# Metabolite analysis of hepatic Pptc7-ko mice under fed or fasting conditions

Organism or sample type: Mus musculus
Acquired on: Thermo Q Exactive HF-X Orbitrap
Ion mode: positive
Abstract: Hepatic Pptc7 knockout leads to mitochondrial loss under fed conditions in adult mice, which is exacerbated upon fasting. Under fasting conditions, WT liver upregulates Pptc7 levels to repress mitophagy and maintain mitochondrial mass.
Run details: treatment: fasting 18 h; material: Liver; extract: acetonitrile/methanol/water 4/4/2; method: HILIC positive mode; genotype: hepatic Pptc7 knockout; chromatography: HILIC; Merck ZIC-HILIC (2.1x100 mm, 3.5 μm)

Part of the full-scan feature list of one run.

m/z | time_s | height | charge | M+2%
277.0965 | 635 | 4.6e5 | - | -
490.1900 | 635 | 4.2e5 | - | -
398.0948 | 635 | 4.1e5 | - | -
262.1115 | 635 | 4.0e5 | - | -
229.8720 | 635 | 4.0e5 | - | -
515.1739 | 635 | 3.8e5 | - | -
200.0852 | 635 | 3.6e5 | - | -
310.1152 | 635 | 3.6e5 | - | -
413.1788 | 635 | 3.4e5 | - | -
326.1098 | 635 | 3.3e5 | - | -
229.0880 | 636 | 3.5e6 | 2 | -
231.0932 | 636 | 2.3e6 | - | -
541.2054 | 636 | 2.0e6 | 1 | -
303.1119 | 636 | 1.8e6 | 1 | -
154.1338 | 636 | 1.5e6 | 1 | -
245.0837 | 636 | 1.2e6 | - | -
301.0964 | 636 | 1.1e6 | 1 | -
230.3217 | 636 | 7.3e5 | - | -
334.0983 | 636 | 6.9e5 | - | -
322.1858 | 636 | 6.6e5 | - | -
232.1176 | 636 | 5.9e5 | - | -
347.1496 | 636 | 5.3e5 | - | -
201.1169 | 636 | 5.0e5 | - | -
420.1070 | 636 | 4.6e5 | - | -
288.1488 | 636 | 4.6e5 | - | -
273.1377 | 636 | 4.2e5 | - | -
349.0997 | 636 | 3.8e5 | - | -
171.0221 | 636 | 3.1e5 | - | -
170.0745 | 636 | 3.0e5 | - | -
305.1275 | 637 | 1.2e6 | 1 | -
519.2235 | 637 | 7.6e5 | 1 | -
291.0985 | 637 | 6.3e5 | - | -
789.1682 | 637 | 5.7e5 | 1 | -
185.0981 | 637 | 5.4e5 | - | -
601.2449 | 637 | 4.5e5 | - | -
212.1034 | 637 | 4.2e5 | - | -
114.0916 | 637 | 4.1e5 | - | -
623.2255 | 637 | 3.0e5 | - | -
146.0813 | 637 | 3.0e5 | - | -
153.9909 | 637 | 2.9e5 | - | -
274.1106 | 637 | 2.7e6 | 1 | -
151.0536 | 637 | 2.5e6 | - | -
582.0610 | 637 | 1.6e6 | 1 | -
328.0904 | 637 | 1.4e6 | - | -
111.0267 | 637 | 1.3e6 | - | -
169.9858 | 637 | 1.2e6 | - | -
849.2064 | 637 | 6.5e5 | 1 | -
267.1354 | 637 | 5.6e5 | - | -
111.0244 | 637 | 5.0e5 | - | -
437.1012 | 637 | 3.7e5 | - | -
871.1869 | 637 | 3.4e5 | - | -
192.1230 | 637 | 3.3e5 | - | -
230.9525 | 637 | 3.2e5 | - | -
110.3105 | 637 | 3.0e5 | - | -
111.0307 | 638 | 3.4e6 | - | -
212.0951 | 638 | 1.7e6 | - | -
124.0871 | 638 | 1.2e6 | - | -
562.0940 | 638 | 1.2e6 | 1 | -
84.0448 | 638 | 1.0e6 | - | -
579.2620 | 638 | 7.9e5 | 1 | -
304.1753 | 638 | 7.6e5 | 1 | -
348.0702 | 638 | 7.5e5 | - | -
404.2279 | 638 | 4.4e5 | - | -
558.2441 | 638 | 3.8e5 | - | -
78.0556 | 638 | 3.7e5 | - | -
130.0976 | 638 | 3.6e5 | - | -
161.0920 | 638 | 2.8e6 | 1 | -
227.1026 | 638 | 2.4e6 | 1 | -
215.1026 | 638 | 2.3e6 | 1 | -
116.0709 | 638 | 1.4e6 | - | -
188.0043 | 638 | 1.4e6 | - | -
368.1119 | 638 | 1.1e6 | - | -
772.4728 | 638 | 6.6e5 | 1 | -
273.1080 | 638 | 6.6e5 | - | -
919.1973 | 638 | 5.3e5 | - | -
267.0950 | 638 | 4.9e5 | - | -
100.0761 | 638 | 4.9e5 | - | -
213.1234 | 638 | 2.8e5 | - | -
717.1085 | 639 | 2.3e6 | 1 | -
136.0618 | 639 | 1.8e6 | - | -
309.1286 | 639 | 1.5e6 | - | -
897.2161 | 639 | 1.4e6 | 1 | -
157.0608 | 639 | 1.2e6 | - | -
132.0657 | 639 | 1.1e6 | - | -
358.1857 | 639 | 8.2e5 | 1 | -
344.0908 | 639 | 7.3e5 | - | -
349.1176 | 639 | 6.6e5 | - | -
174.0873 | 639 | 5.9e5 | - | -
652.0529 | 639 | 3.7e5 | - | -
290.4558 | 639 | 3.6e5 | - | -
318.1661 | 639 | 3.5e5 | - | -
433.1749 | 639 | 3.5e5 | - | -
115.0504 | 639 | 3.2e5 | - | -
362.2171 | 640 | 3.5e6 | 1 | -
630.0707 | 640 | 3.3e6 | 1 | 5
405.0092 | 640 | 2.0e6 | - | -
101.0713 | 640 | 1.7e6 | - | -
126.0551 | 640 | 7.7e5 | - | -
168.0655 | 640 | 7.6e5 | - | -
422.0360 | 640 | 7.1e5 | - | -
